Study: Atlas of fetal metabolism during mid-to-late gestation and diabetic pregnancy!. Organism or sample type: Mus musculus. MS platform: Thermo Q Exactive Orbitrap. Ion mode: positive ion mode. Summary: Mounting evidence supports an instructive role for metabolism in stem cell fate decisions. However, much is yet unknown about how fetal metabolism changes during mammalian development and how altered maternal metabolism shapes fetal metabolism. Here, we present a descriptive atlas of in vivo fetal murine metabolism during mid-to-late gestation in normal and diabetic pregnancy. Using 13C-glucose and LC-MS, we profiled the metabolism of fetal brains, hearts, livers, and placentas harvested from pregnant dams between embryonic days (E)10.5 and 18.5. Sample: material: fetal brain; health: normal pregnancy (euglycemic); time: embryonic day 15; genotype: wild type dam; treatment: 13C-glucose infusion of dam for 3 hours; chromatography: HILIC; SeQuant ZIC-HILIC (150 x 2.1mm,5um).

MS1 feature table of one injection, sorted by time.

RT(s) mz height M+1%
992 946.795 1.8e4 -
992 530.830 1.8e4 -
992 579.864 1.8e4 -
992 895.783 1.8e4 -
992 559.855 1.8e4 -
992 937.775 1.8e4 -
992 862.812 1.6e4 -
992 358.892 1.5e4 -
992 696.818 1.5e4 -
992 636.792 1.4e4 -
992 873.803 1.3e4 -
992 612.836 1.2e4 -
992 760.791 1.1e4 -
992 804.756 8.3e3 -
992 139.112 6.5e3 -
995 358.918 1.1e5 -
995 212.935 5.9e4 -
995 252.928 5.1e4 -
995 74.097 3.2e4 -
995 142.005 2.8e4 -
995 698.793 2.5e4 -
995 128.914 1.8e4 -
995 850.788 1.7e4 -
995 861.779 1.4e4 -
995 782.775 1.1e4 -
995 839.798 8.7e3 -
995 168.888 8.1e3 -
995 143.985 7.3e3 -
999 274.935 1.7e5 -
999 208.938 2.5e4 -
999 766.806 2.5e4 -
999 147.998 2.3e4 -
999 724.814 2.0e4 -
999 682.824 1.9e4 -
999 808.797 1.9e4 -
999 671.832 1.8e4 -
999 640.833 1.7e4 -
999 892.779 1.6e4 -
999 598.841 1.5e4 -
999 693.814 1.5e4 -
999 735.805 1.5e4 -
999 629.842 1.5e4 -
999 755.815 1.3e4 -
999 819.787 1.3e4 -
999 713.823 1.2e4 -
999 609.832 1.2e4 -
999 934.770 1.2e4 -
999 216.066 1.2e4 -
999 777.796 1.1e4 -
999 104.009 6.6e3 -
999 118.006 6.0e3 -
1002 542.856 5.6e4 -
1002 648.820 4.5e4 -
1002 732.802 4.0e4 -
1002 564.838 3.5e4 -
1002 105.043 3.1e4 -
1002 502.838 3.0e4 -
1002 816.784 2.9e4 -
1002 128.969 2.8e4 -
1002 396.848 2.8e4 -
1002 626.838 2.3e4 -
1002 84.912 2.2e4 -
1002 900.766 2.1e4 -
1002 710.820 2.0e4 -
1002 440.838 2.0e4 -
1002 462.819 1.9e4 -
1002 586.819 1.9e4 -
1002 128.916 1.8e4 -
1002 168.969 1.2e4 -
1002 524.820 1.2e4 -
1002 128.958 1.2e4 -
1002 630.782 8.4e3 -
1006 312.891 1.3e5 -
1006 334.873 1.0e5 -
1006 290.883 9.5e4 -
1006 396.873 6.6e4 -
1006 356.855 4.8e4 -
1006 374.892 4.0e4 -
1006 418.856 3.1e4 -
1006 268.902 2.9e4 -
1006 480.856 2.7e4 -
1006 144.946 2.3e4 -
1006 458.874 2.2e4 -
1006 224.912 1.4e4 -
1006 252.889 1.4e4 -
1006 86.909 9.0e3 -
1006 165.012 8.4e3 -
1009 350.847 7.2e4 -
1009 228.909 6.8e4 -
1009 290.909 6.8e4 -
1009 306.857 6.6e4 -
1009 558.830 5.6e4 -
1009 412.847 5.3e4 -
1009 186.918 4.3e4 -
1009 372.829 3.5e4 -
1009 330.863 1.7e4 -
1012 328.865 1.1e5 -
1012 202.892 9.7e4 -
1012 306.883 9.6e4 -
1012 366.821 6.0e4 -
